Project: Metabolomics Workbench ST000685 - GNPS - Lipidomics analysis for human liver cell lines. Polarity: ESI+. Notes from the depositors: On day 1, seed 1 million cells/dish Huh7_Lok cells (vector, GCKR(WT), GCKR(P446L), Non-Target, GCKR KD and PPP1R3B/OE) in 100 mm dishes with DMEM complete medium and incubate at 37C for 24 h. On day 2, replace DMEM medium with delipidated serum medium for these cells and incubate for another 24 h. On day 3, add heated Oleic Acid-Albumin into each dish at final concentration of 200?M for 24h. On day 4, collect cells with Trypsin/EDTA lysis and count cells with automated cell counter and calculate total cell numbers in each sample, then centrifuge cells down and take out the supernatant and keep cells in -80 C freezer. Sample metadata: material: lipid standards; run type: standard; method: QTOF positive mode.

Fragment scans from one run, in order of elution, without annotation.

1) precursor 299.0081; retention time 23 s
130.937 2
135.002 100
138.028 3
155.054 2
167.052 9
186.998 3
210.059 2
217.004 10
217.080 7
239.084 8
258.958 6
299.009 39

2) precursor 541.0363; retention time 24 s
186.994 6
213.025 78
268.997 6
295.028 72
377.031 100
397.169 4
459.032 9
468.188 3
469.185 2
481.223 2
512.198 4
541.036 45

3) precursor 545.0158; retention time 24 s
135.002 32
186.994 7
217.004 9
217.080 9
268.997 19
299.008 100
299.082 4
320.933 4
350.999 3
381.013 8
381.086 11
402.941 3
433.006 6
463.016 35
463.106 5
484.935 3
484.967 3
545.019 84

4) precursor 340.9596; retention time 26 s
64.979 5
104.993 25
167.053 5
197.069 3
198.973 4
209.073 3
210.056 3
239.086 3
252.071 2
258.956 100
259.134 5
276.966 2
280.978 4
281.094 4
311.115 2
340.959 39

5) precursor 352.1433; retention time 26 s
74.099 5
104.993 36
105.996 11
186.995 42
187.997 51
208.082 4
222.054 12
239.090 7
239.104 4
249.196 6
268.998 43
269.133 7
270.001 100
280.106 15
292.092 3
292.145 3
292.206 19
311.173 3
323.116 12
335.287 7
352.141 37

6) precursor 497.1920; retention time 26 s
128.955 5
179.050 3
210.058 3
227.089 2
237.110 2
269.100 2
281.100 2
295.108 2
323.118 6
332.951 8
356.167 3
365.133 5
368.163 4
414.949 3
415.103 2
415.271 2
425.160 5
437.155 6
437.187 3
441.214 3
467.170 3
497.191 100

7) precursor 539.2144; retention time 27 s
128.953 6
179.054 2
232.975 3
251.082 2
292.957 5
302.974 5
323.124 2
364.141 1
374.963 3
374.992 6
383.146 5
395.143 2
436.170 2
455.190 2
456.971 4
457.115 2
467.186 10
479.181 3
479.215 1
496.206 2
510.184 4
539.212 100

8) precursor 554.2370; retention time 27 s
345.028 2
351.133 5
353.120 4
365.134 8
482.205 3
494.001 24
554.240 100

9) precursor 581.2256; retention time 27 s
195.112 1
195.151 6
262.978 21
266.914 1
268.993 1
344.986 35
380.159 3
518.962 2
518.980 6
519.217 6
521.117 6
538.212 13
551.213 8
552.195 11
564.203 2
581.226 100

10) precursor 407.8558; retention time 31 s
89.062 15
105.069 13
119.056 7
121.065 30
133.084 22
187.100 4
195.121 58
199.134 9
264.910 5
304.902 27
366.899 12
373.109 18
373.166 6
391.194 33
391.342 100

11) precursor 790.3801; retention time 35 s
105.070 5
121.064 4
267.122 8
281.101 2
387.181 100
404.207 61
790.381 22

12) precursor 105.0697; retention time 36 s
50.015 5
50.023 7
50.029 4
51.026 53
53.040 5
53.066 3
54.943 5
64.017 39
64.026 7
65.041 4
77.040 100
79.056 20
79.066 5
95.048 3
103.053 24
105.071 84

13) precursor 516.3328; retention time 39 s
60.083 1
100.111 2
102.091 4
102.128 69
119.083 2
415.210 6
514.673 2
516.331 100

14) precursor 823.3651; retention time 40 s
409.161 22
437.193 100
823.371 26

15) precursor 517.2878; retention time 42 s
59.062 9
60.082 3
100.109 4
102.093 16
102.128 100
103.094 5
103.133 35
119.085 10
216.947 4
415.216 5
456.938 5
456.994 5
457.330 3
477.133 3

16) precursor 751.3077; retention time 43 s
337.102 11
437.193 100
751.309 12

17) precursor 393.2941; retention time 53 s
88.112 1
149.024 4
150.025 4
151.025 3
168.040 1
281.169 2
290.947 1
307.152 1
332.917 3
350.941 4
352.141 2
352.914 2
376.260 6
393.296 100

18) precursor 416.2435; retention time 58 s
74.098 100
88.115 12
119.084 40
120.089 36
129.055 4
217.080 4
297.286 3
311.973 7
319.284 11
356.110 12
399.347 8
416.242 70

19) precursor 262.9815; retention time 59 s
82.998 2
101.009 19
104.992 60
105.034 3
121.076 3
128.952 10
143.019 2
143.054 9
161.054 6
161.062 6
161.100 8
180.976 15
203.043 4
203.112 5
204.940 4
262.980 100

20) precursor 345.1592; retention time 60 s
98.986 13
104.992 29
105.033 38
105.049 6
106.037 17
107.038 19
109.103 6
163.073 77
164.077 65
165.005 5
165.080 80
174.992 6
180.977 8
215.024 6
262.980 100
263.004 11
284.931 10
285.165 19
327.220 8
328.012 8
328.081 74
328.212 21

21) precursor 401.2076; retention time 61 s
59.062 100
88.112 12
89.114 3
280.927 3
296.954 6
341.095 18
382.891 7
401.207 45

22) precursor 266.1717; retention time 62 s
57.072 1
59.049 1
67.052 1
88.114 1
101.061 1
121.027 1
149.022 19
150.025 27
165.002 5
205.083 1
206.087 1
249.187 4
249.204 1
266.171 100

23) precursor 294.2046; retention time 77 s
97.069 3
128.062 5
133.101 4
146.074 7
159.078 5
161.095 100
175.118 2
187.053 2
192.996 6
193.011 3
203.090 4
203.106 23
217.157 8
221.119 48
235.171 11
238.142 11
252.159 3
277.180 42
294.201 72

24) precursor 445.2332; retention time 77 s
59.064 100
204.938 6
250.183 20
296.997 30
315.006 23
333.093 8
342.825 24
362.929 54
428.310 30
445.231 92

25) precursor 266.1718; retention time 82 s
59.051 2
88.115 2
98.979 1
115.078 2
121.028 2
122.032 2
149.023 37
150.025 34
165.002 3
206.095 2
224.099 1
231.161 1
248.174 2
249.132 2
249.164 2
249.189 1
266.172 100

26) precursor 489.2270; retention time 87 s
105.069 44
119.047 9
121.063 2
203.108 2
229.082 2
247.095 3
249.109 1
263.090 1
293.102 5
368.842 1
369.169 11
383.149 10
406.971 2
489.225 100

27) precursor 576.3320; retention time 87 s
88.112 54
496.424 2
576.332 100

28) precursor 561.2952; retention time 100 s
59.062 14
88.112 2
268.894 1
282.950 2
374.964 2
374.976 1
398.296 5
500.939 1
501.149 10
503.167 3
503.306 1
517.159 2
543.356 3
561.296 100

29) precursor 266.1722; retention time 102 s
59.050 1
107.964 1
115.075 3
121.028 2
121.070 1
149.022 32
150.025 35
151.032 1
165.002 9
165.084 2
181.014 2
192.074 1
206.089 3
220.113 1
224.103 3
224.980 2
231.158 3
231.208 1
248.114 1
249.131 1
249.180 4
266.172 100

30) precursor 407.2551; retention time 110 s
57.078 4
83.088 6
85.103 4
88.113 4
95.085 5
98.986 16
109.102 4
123.117 4
124.083 5
155.010 100
214.946 3
253.250 27
284.922 4
286.975 23
304.991 8
324.951 4
328.901 8
346.943 9
389.328 9
